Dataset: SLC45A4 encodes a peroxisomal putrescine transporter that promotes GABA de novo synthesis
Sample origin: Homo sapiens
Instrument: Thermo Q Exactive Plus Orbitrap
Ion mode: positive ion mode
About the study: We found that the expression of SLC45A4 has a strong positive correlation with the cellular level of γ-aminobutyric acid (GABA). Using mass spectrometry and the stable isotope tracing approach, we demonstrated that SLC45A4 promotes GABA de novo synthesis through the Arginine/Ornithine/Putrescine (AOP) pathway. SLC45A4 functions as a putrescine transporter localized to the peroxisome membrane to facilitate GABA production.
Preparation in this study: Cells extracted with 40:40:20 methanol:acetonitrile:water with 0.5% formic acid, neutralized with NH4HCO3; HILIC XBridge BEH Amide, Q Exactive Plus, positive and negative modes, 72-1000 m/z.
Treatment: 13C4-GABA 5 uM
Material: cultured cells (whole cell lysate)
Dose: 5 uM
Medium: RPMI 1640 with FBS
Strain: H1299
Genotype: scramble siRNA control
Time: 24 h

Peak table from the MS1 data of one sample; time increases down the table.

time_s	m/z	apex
397	717.005	1.5e5
397	104.924	1.4e5
397	186.832	1.2e5
398	187.077	2.6e5
398	934.965	2.3e5
398	228.991	2.2e5
398	269.139	2.2e5
398	322.969	1.5e5
398	271.972	1.4e5
398	838.959	1.3e5
398	135.003	1.2e5
398	859.970	2.8e5
398	549.001	1.2e5
398	686.433	2.4e5
398	569.493	1.8e5
398	212.164	1.0e5
399	961.463	2.3e5
399	105.999	1.9e5
399	617.962	1.8e5
399	740.966	1.7e5
399	502.939	1.3e5
399	105.061	1.3e5
399	638.992	1.1e5
399	687.984	1.8e5
399	891.441	1.7e5
399	932.442	1.6e5
399	711.945	1.3e5
399	655.465	1.1e5
399	673.997	1.1e5
399	850.439	1.7e5
399	302.144	1.2e5
399	830.950	2.4e5
399	699.964	1.6e5
399	271.980	1.5e5
399	696.466	8.9e4
400	523.979	2.5e5
400	707.945	1.9e5
400	592.938	1.8e5
400	658.963	1.5e5
400	573.463	1.4e5
400	614.464	1.3e5
400	546.984	8.9e4
400	870.936	1.8e5
400	541.950	1.6e5
400	478.979	1.0e5
400	435.986	9.1e4
400	779.917	2.5e5
400	568.973	1.8e5
400	787.957	1.6e5
400	625.943	1.5e5
400	204.967	1.4e5
400	563.932	1.2e5
400	862.419	1.1e5
400	116.071	1.0e5
400	92.037	9.2e4
401	646.983	2.3e5
401	660.962	2.0e5
401	304.007	1.5e5
401	244.954	1.3e5
401	793.948	1.3e5
401	104.924	1.0e5
401	645.432	2.0e5
401	984.921	1.6e5
401	104.959	2.6e5
401	768.436	1.9e5
401	268.858	1.5e5
401	576.017	1.5e5
401	518.989	1.4e5
401	752.945	1.1e5
401	709.892	1.1e5
401	554.998	9.7e4
402	498.954	2.6e5
402	821.419	1.5e5
402	469.448	1.2e5
402	364.952	1.1e5
402	973.442	1.1e5
402	494.958	1.0e5
402	861.918	2.7e5
402	902.920	2.7e5
402	832.897	2.0e5
402	686.923	1.8e5
402	130.958	1.8e5
402	860.961	1.5e5
402	711.945	1.2e5
402	132.003	9.9e4
402	520.967	8.1e4
402	943.921	2.4e5
402	809.437	2.1e5
402	412.011	2.1e5
402	576.960	1.9e5
402	645.935	1.9e5
402	617.961	1.8e5
402	251.952	1.7e5
402	187.075	1.5e5
402	580.957	1.4e5
402	698.904	1.3e5
402	269.136	1.2e5
402	790.912	9.9e4
402	465.206	9.3e4
402	346.989	6.9e4
